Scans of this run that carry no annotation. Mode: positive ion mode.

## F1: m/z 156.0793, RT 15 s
110.074: 100
83.063: 37
93.047: 24
82.055: 20
156.080: 14
95.062: 9
81.047: 6
111.056: 5
111.075: 4
84.080: 3
84.067: 3
105.005: 3
96.976: 2
140.143: 2

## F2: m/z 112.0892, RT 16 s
95.063: 100
83.064: 13
112.092: 10
84.084: 6
107.001: 4
82.057: 3
96.072: 3
105.870: 3

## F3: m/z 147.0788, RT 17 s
84.047: 100
84.083: 21
130.052: 17
102.057: 2
130.090: 2
85.031: 2
147.079: 1
85.051: 1

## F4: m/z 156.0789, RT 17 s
110.074: 100
83.063: 31
93.048: 18
82.055: 17
81.047: 8
156.079: 7
95.063: 7
111.072: 4
84.082: 2
111.056: 1
118.037: 1
106.004: 1
116.075: 1
84.065: 1

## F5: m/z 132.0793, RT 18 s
90.058: 100
132.079: 85
87.059: 19
114.069: 8
115.050: 6
87.081: 6
85.051: 3
116.071: 2
84.963: 2
84.050: 2
86.100: 2
107.011: 1
86.072: 1
91.061: 1

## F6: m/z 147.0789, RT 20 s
84.047: 100
130.052: 13
84.083: 11
102.057: 6
85.031: 2
112.044: 1

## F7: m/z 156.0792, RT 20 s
110.074: 100
83.063: 48
93.048: 27
156.079: 17
82.054: 15
95.062: 12
81.048: 10
111.083: 5
111.058: 4
89.094: 3
125.963: 3
112.092: 3
128.016: 2
94.055: 2

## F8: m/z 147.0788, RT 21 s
84.047: 100
130.053: 15
84.083: 11
102.057: 3
85.032: 2

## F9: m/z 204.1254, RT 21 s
85.031: 100
84.048: 22
84.083: 13
130.058: 11
181.986: 8
144.099: 8
204.126: 8
86.034: 8
121.996: 7
84.930: 7
129.080: 7
78.954: 7
133.007: 6
151.025: 6

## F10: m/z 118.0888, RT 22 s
118.089: 100
108.964: 11
96.084: 11
80.871: 5

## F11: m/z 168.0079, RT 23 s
84.964: 100
79.025: 15
90.057: 10
81.047: 9
121.963: 9
120.983: 7
131.980: 7
95.059: 7
153.016: 7
152.010: 6
135.003: 5

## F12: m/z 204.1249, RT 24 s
85.031: 100
123.057: 11
84.084: 10
86.035: 9
119.009: 9
145.052: 8
175.975: 5
128.985: 5
87.060: 4
116.000: 4
84.047: 4
124.040: 4
88.952: 3
97.014: 3

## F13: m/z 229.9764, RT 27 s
173.988: 100
84.048: 57
146.977: 54
157.993: 52
90.951: 33
179.970: 32
162.971: 32
84.962: 31
136.959: 30
155.974: 29
153.959: 25
108.957: 24
116.966: 21
174.990: 21

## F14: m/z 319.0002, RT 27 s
173.988: 100
156.982: 38
219.992: 38
218.982: 33
155.977: 32
201.989: 27
170.966: 24
202.998: 24
163.978: 22
147.000: 22
84.051: 21
157.989: 20
246.011: 20
200.974: 17

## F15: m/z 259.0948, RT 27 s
84.048: 100
130.053: 75
86.098: 51
123.049: 12
132.104: 12
176.026: 11
158.016: 8
131.056: 4
118.066: 4
199.991: 3
142.999: 3
84.083: 3
102.056: 3
189.042: 3

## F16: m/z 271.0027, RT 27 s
137.048: 100
173.988: 64
84.047: 45
155.978: 22
157.993: 19
201.981: 14
229.977: 14
119.037: 12
138.047: 11
90.948: 11
174.986: 10
110.036: 9
171.992: 9
136.065: 9

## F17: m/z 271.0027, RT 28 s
137.048: 100
173.988: 44
155.976: 20
157.992: 13
191.998: 12
84.047: 12
138.051: 11
110.039: 11
139.981: 10
131.977: 9
229.978: 8
201.985: 8
119.037: 8
99.950: 7

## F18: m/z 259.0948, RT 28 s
84.047: 100
86.100: 44
130.053: 29
176.025: 6
140.001: 5
188.927: 5
191.952: 4
123.050: 4
85.949: 3
132.108: 3
111.067: 3
204.014: 3
118.988: 3
215.972: 2

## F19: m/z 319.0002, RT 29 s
173.988: 100
156.985: 66
84.046: 52
155.978: 44
128.992: 44
132.949: 38
218.986: 33
108.962: 30
163.979: 30
99.953: 28
202.993: 27
110.983: 26
217.986: 21
216.993: 19

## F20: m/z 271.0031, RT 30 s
137.048: 100
155.977: 26
173.986: 21
201.983: 14
84.046: 12
110.037: 12
117.959: 11
138.050: 10
99.950: 8
191.996: 8
119.039: 7
129.996: 7
121.038: 7
247.988: 6

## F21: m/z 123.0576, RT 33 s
123.058: 100
80.052: 43
96.047: 40
105.049: 13
77.039: 5

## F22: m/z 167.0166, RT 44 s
84.963: 100
120.083: 56
102.974: 29
103.054: 19
120.982: 18
124.086: 9
93.072: 7
144.003: 7
79.024: 7
92.051: 6
95.090: 6
77.042: 6
109.078: 6
116.975: 6

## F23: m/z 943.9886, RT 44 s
109.100: 100
691.093: 85
719.073: 81
258.047: 67
153.070: 65
463.788: 61
228.973: 59
209.023: 57
230.011: 57
545.974: 57
429.841: 56
601.416: 48
868.616: 48
468.810: 46

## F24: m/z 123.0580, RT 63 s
123.059: 100
80.053: 71
78.036: 22
96.048: 20
102.051: 10

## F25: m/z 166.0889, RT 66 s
120.083: 100
103.056: 32
84.962: 12
93.073: 8
91.057: 6
79.057: 5
121.082: 4
102.973: 4
90.950: 3
95.052: 3
118.944: 3
131.050: 3
120.984: 2
105.047: 2

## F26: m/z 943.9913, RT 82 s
943.993: 100
589.737: 16
165.010: 16
858.762: 16
513.806: 14
566.689: 14
715.940: 14
558.012: 13
602.831: 13
767.453: 13
415.291: 12
511.217: 12
815.524: 12
725.968: 12

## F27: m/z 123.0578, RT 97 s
123.058: 100
80.052: 96
96.048: 51
80.992: 9
78.038: 7

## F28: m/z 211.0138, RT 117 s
84.963: 100
118.944: 29
102.972: 29
184.961: 17
87.049: 16
150.932: 16
142.956: 15
178.923: 15
136.960: 14
107.952: 13
167.024: 13
97.974: 13
170.917: 12
205.937: 12

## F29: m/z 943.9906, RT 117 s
943.988: 100
742.856: 18
439.322: 17
132.989: 15
423.274: 15
299.276: 15
538.500: 15
495.776: 14
916.475: 14
922.025: 14
450.772: 13
316.385: 12
853.815: 12
664.775: 11

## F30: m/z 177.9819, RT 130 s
91.057: 100
90.950: 53
84.960: 24
136.952: 20
148.981: 19
120.056: 18
89.945: 17
131.978: 17
118.967: 15
130.926: 15
108.960: 15
74.955: 14
149.012: 14
119.053: 12

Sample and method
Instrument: maXis
Run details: run type: pooled QC
Dataset: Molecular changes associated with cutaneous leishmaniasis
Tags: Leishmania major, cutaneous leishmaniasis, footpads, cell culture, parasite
